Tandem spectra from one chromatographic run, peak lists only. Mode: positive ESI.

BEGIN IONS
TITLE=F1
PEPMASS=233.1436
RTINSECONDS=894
111.0800 100
123.0799 97
93.0705 14
95.0859 12
83.0489 10
112.0855 8
81.0319 7
95.0494 7
119.0833 7
124.0839 7
END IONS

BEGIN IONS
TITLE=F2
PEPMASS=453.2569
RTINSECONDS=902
83.0489 100
435.2523 53
436.2587 21
135.1166 20
125.0590 19
243.0652 18
163.1098 10
417.2477 9
315.1609 8
323.1218 8
END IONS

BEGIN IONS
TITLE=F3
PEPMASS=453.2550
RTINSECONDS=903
83.0486 100
435.2531 73
125.0595 38
163.1094 30
436.2540 30
191.1059 23
417.2458 18
81.0676 13
351.1896 12
135.1192 12
END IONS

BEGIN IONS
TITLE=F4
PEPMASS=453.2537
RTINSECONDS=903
83.0482 100
435.2505 61
125.0567 19
436.2561 14
163.1102 10
281.1136 10
417.2383 10
79.0532 10
299.1271 9
187.1066 8
END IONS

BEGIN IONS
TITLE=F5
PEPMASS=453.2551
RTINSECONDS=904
83.0486 100
435.2495 63
417.2342 23
436.2575 22
125.0594 19
243.0668 13
281.1147 12
191.1054 11
135.1161 10
181.1228 10
END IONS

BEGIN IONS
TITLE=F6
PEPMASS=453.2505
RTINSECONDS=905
83.0478 100
435.2541 71
436.2581 19
125.0572 18
163.1120 17
191.1076 14
243.0645 12
135.1186 11
281.1218 9
139.0702 8
END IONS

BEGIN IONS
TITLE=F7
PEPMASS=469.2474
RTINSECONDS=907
83.0484 100
125.0585 81
297.1118 32
135.1137 30
151.0768 26
181.1290 25
203.1097 22
271.1291 17
79.0533 11
281.1127 11
END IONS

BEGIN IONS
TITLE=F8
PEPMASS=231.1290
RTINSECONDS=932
175.0735 100
83.0483 93
173.0949 82
171.0808 59
161.0956 57
105.0693 46
145.0630 42
119.0854 35
91.0552 30
131.0480 29
END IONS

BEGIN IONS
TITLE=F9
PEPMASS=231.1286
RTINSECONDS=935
175.0754 100
83.0487 90
173.0962 76
161.0962 62
171.0791 61
131.0485 47
143.0853 36
105.0698 35
119.0832 35
158.0727 34
END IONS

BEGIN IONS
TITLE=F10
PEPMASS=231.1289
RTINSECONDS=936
175.0742 100
83.0490 80
173.0956 61
161.0956 55
171.0804 54
91.0549 40
131.0490 36
145.0642 36
158.0705 36
143.0856 30
END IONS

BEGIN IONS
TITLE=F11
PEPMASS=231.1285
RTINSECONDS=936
83.0487 100
175.0753 100
173.0944 81
161.0959 59
171.0809 56
131.0492 44
119.0848 39
145.0641 36
143.0825 36
105.0693 36
END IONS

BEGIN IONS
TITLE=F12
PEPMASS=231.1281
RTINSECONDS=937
83.0490 100
175.0746 95
173.0959 85
171.0793 62
161.0964 56
131.0484 51
105.0699 43
117.0700 42
143.0847 35
145.0628 34
END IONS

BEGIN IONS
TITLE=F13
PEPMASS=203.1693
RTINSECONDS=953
105.0704 100
119.0857 57
91.0538 57
147.1172 44
81.0691 42
133.1024 24
95.0861 24
67.0526 23
109.0998 21
161.1335 19
END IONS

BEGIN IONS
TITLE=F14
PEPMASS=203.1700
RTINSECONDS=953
105.0697 100
147.1158 65
119.0841 53
133.0997 36
91.0537 30
95.0855 26
79.0527 25
109.1014 24
81.0690 22
67.0536 21
END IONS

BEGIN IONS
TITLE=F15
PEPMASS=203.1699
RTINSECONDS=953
105.0689 100
119.0855 51
147.1159 47
91.0539 40
133.1006 33
95.0853 31
81.0692 28
93.0701 28
109.1015 23
79.0537 22
END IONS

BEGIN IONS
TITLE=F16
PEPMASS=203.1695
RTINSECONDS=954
105.0694 100
119.0854 55
147.1170 49
91.0538 44
133.1009 37
95.0849 32
81.0704 27
79.0531 22
67.0534 21
109.1012 20
END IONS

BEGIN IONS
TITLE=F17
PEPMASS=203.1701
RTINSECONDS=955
105.0694 100
147.1164 53
119.0856 51
133.1007 40
91.0544 37
95.0852 28
81.0696 24
93.0695 21
107.0849 18
67.0541 18
END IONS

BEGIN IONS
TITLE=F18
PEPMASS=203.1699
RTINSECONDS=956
105.0699 100
119.0856 50
147.1164 49
91.0538 38
133.1010 37
95.0855 25
81.0695 24
93.0698 20
67.0539 18
109.1008 17
END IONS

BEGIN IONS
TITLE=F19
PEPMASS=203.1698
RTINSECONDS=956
105.0698 100
147.1163 55
119.0859 52
133.1009 42
91.0542 40
95.0853 25
81.0694 25
93.0693 20
107.0848 17
109.1014 17
END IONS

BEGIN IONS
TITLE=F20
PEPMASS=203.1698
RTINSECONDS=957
105.0694 100
119.0850 54
147.1163 54
133.1008 45
91.0539 40
81.0691 29
95.0852 25
67.0544 20
109.1011 18
93.0700 17
END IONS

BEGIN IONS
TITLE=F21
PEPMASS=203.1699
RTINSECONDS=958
105.0698 100
147.1164 54
119.0854 53
133.1008 41
91.0543 41
95.0855 23
81.0703 22
93.0700 20
109.1006 18
67.0539 17
END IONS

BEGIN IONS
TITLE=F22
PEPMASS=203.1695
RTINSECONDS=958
105.0698 100
147.1167 55
119.0856 54
91.0542 41
133.1013 40
95.0852 27
81.0696 26
93.0701 20
109.1010 18
67.0538 18
END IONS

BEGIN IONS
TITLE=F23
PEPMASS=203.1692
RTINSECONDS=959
105.0698 100
147.1161 57
119.0853 53
133.1009 46
91.0545 37
95.0854 26
81.0694 24
109.1006 20
67.0541 19
79.0538 17
END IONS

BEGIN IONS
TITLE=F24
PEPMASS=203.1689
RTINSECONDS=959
105.0697 100
147.1163 58
119.0849 50
133.1007 42
91.0536 37
81.0695 24
95.0856 23
93.0697 22
109.1008 19
107.0854 16
END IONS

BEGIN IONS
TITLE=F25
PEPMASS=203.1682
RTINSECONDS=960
105.0700 100
147.1171 53
119.0855 49
133.1009 42
91.0544 40
81.0698 26
95.0850 26
93.0702 20
109.1007 19
107.0857 17
END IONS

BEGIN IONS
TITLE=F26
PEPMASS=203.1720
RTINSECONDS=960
105.0698 100
147.1169 50
119.0852 48
133.1009 39
91.0541 39
95.0853 23
81.0696 21
93.0702 20
67.0541 18
109.1013 17
END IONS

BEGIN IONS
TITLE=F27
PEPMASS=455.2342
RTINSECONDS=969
83.0492 100
125.0580 40
135.1178 27
283.0914 24
335.1609 11
267.1754 9
81.0682 9
255.1167 9
363.2301 9
181.1176 8
END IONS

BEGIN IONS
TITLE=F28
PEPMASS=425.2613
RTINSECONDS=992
83.0477 100
163.1110 33
243.1338 28
191.1080 22
145.0998 19
408.2658 17
201.0852 17
125.0578 16
407.2825 15
135.1197 13
END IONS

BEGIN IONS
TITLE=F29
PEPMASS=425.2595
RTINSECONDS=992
83.0484 100
163.1095 39
243.1380 30
191.1062 25
125.0586 23
407.2569 18
135.1171 17
81.0688 14
173.0953 14
145.0992 9
END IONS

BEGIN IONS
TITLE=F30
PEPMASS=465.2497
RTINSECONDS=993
83.0498 100
365.1893 45
269.1190 42
END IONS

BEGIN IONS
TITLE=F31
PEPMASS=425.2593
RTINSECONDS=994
83.0484 100
163.1111 39
191.1058 28
243.1400 23
407.2422 20
125.0597 17
173.0961 16
145.0995 14
135.1151 13
229.1199 12
END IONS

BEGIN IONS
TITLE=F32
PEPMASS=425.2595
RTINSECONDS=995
83.0484 100
243.1373 29
163.1149 23
191.1064 19
125.0588 15
173.0977 14
135.1158 13
145.1038 12
229.1209 12
93.0681 11
END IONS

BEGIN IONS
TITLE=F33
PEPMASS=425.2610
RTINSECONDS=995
83.0490 100
163.1109 48
243.1371 25
135.1165 23
191.1047 22
125.0594 21
173.0968 14
407.2585 13
145.1028 13
81.0711 10
END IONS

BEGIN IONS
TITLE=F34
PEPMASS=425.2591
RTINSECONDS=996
83.0483 100
191.1068 36
243.1364 32
163.1126 28
125.0610 21
145.1006 19
229.1238 18
173.0959 12
81.0692 10
369.2083 9
END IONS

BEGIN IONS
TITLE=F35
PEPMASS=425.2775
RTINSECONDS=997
83.0494 100
243.1364 35
163.1105 24
145.0978 21
191.1081 21
407.2537 19
229.1217 17
125.0597 15
81.0700 13
215.1474 13
END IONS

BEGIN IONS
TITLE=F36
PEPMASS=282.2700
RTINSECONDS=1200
69.0683 100
83.0847 88
97.1008 71
81.0687 45
95.0837 43
97.0646 36
100.0747 33
71.0857 31
107.0838 30
121.0999 30
END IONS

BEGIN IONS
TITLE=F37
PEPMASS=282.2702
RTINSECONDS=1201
69.0691 100
83.0855 99
97.1001 77
97.0647 43
95.0852 40
100.0751 39
71.0852 35
114.0928 29
81.0688 29
93.0702 25
END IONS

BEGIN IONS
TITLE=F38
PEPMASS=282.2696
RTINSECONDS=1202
83.0848 100
69.0695 87
97.1009 78
95.0843 34
71.0856 34
111.1167 33
81.0701 33
100.0759 27
121.0996 25
111.0791 23
END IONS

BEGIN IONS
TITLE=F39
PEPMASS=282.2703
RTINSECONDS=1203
83.0851 100
69.0701 86
97.1014 56
100.0752 46
71.0842 34
114.0913 33
109.1006 32
86.0590 32
81.0695 32
97.0646 30
END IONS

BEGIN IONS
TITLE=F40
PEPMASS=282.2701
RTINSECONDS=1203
83.0846 100
69.0692 89
97.1013 68
97.0649 38
95.0835 38
114.0920 31
100.0766 29
71.0857 28
81.0698 25
111.1161 21
END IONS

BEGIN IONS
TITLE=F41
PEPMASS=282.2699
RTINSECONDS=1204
69.0689 100
83.0847 81
97.1001 59
100.0745 37
71.0840 32
81.0693 28
95.0860 26
111.1151 26
107.0841 25
111.0802 24
END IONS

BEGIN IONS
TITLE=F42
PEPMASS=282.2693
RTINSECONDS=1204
83.0847 100
69.0692 98
97.1016 69
100.0739 39
95.0850 34
81.0690 34
71.0853 33
121.1021 25
93.0700 25
135.1151 25
END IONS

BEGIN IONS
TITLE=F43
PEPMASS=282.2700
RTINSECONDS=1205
83.0860 100
69.0690 94
97.1017 55
95.0845 37
71.0856 36
97.0640 35
107.0851 33
81.0690 32
93.0701 30
109.1004 28
END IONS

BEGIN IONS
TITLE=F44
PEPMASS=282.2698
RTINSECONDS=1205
83.0845 100
69.0699 85
97.1006 61
100.0752 35
81.0689 34
95.0848 30
71.0857 29
114.0927 25
135.1173 25
85.0999 25
END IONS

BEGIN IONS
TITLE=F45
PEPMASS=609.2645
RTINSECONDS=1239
609.2679 100
591.2625 12
592.2574 7
193.1566 3
559.2548 3
314.3129 2
END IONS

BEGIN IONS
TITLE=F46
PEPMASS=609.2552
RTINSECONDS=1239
591.2573 100
592.3292 20
531.2429 19
535.0112 18
592.2634 18
532.2314 17
305.3377 14
END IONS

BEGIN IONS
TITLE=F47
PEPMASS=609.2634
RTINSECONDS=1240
609.2662 100
591.2600 11
591.3877 4
592.2511 4
559.2469 4
593.2494 3
END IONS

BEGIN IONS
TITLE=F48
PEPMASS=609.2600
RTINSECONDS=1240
609.2661 100
591.2469 18
592.2557 4
593.2452 3
560.2620 3
227.1314 3
END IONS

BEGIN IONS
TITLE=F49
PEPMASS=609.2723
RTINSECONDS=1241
609.2684 100
591.2512 13
592.2472 8
559.2888 4
515.2714 3
577.2236 3
559.2190 3
531.2352 3
END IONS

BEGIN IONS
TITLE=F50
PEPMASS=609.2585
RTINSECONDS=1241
609.2661 100
591.2570 14
592.3350 3
204.2343 3
206.1974 3
521.2618 3
559.2299 3
592.2693 3
457.2245 3
END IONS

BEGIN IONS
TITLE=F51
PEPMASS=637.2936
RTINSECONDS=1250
637.3017 100
581.2383 73
582.2438 19
583.2383 11
525.1566 10
393.0873 8
203.1856 4
439.2669 4
398.9828 4
558.4866 4
END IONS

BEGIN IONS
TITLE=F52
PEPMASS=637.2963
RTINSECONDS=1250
581.2438 100
582.2466 36
525.1672 15
583.2108 12
583.2555 9
525.2462 9
393.1041 8
516.0406 7
END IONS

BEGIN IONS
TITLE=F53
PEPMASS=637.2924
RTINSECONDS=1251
581.2354 100
582.2388 45
394.1055 8
525.1822 7
END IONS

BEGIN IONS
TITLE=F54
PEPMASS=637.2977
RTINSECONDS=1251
637.3018 100
581.2438 59
582.2396 19
581.3423 14
525.2086 10
393.0864 5
583.2529 5
584.2042 4
END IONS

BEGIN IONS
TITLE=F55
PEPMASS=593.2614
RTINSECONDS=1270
321.6462 100
533.2552 94
END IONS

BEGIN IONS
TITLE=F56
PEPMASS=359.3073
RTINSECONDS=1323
71.0852 100
95.0847 80
85.1008 71
109.0999 54
81.0700 43
97.0998 39
267.2684 23
83.0861 21
123.1151 18
69.0705 17
END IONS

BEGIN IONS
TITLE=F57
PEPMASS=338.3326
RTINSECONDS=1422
69.0691 100
83.0876 93
97.1000 78
71.0846 56
81.0688 54
100.0761 51
95.0855 45
111.1170 43
109.1025 42
114.0927 42
END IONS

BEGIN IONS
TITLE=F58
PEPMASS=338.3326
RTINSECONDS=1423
83.0855 100
97.1018 92
69.0695 65
71.0847 57
97.0646 53
95.0872 51
100.0762 50
81.0692 48
114.0912 46
111.1162 40
END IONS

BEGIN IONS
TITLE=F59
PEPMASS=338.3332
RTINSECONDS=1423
83.0855 100
97.1005 77
69.0688 71
95.0849 54
111.1169 46
100.0753 41
71.0849 37
114.0915 36
135.1166 34
121.1002 33
END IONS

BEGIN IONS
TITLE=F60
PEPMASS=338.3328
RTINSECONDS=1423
83.0850 100
97.1011 89
69.0690 85
95.0853 54
71.0845 47
114.0917 47
100.0737 41
135.1168 37
109.1008 37
128.1070 34
END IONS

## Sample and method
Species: Eremophila deserti
Mass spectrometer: micrOTOF-Q II
Sample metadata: phylogenetic clade: ag; setting: widespread; material: leaf extract
Data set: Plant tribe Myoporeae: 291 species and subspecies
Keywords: Eremophila, Scrophulariaceae, Myoporeae, diterpenoid, serrulatane, viscidane
Repository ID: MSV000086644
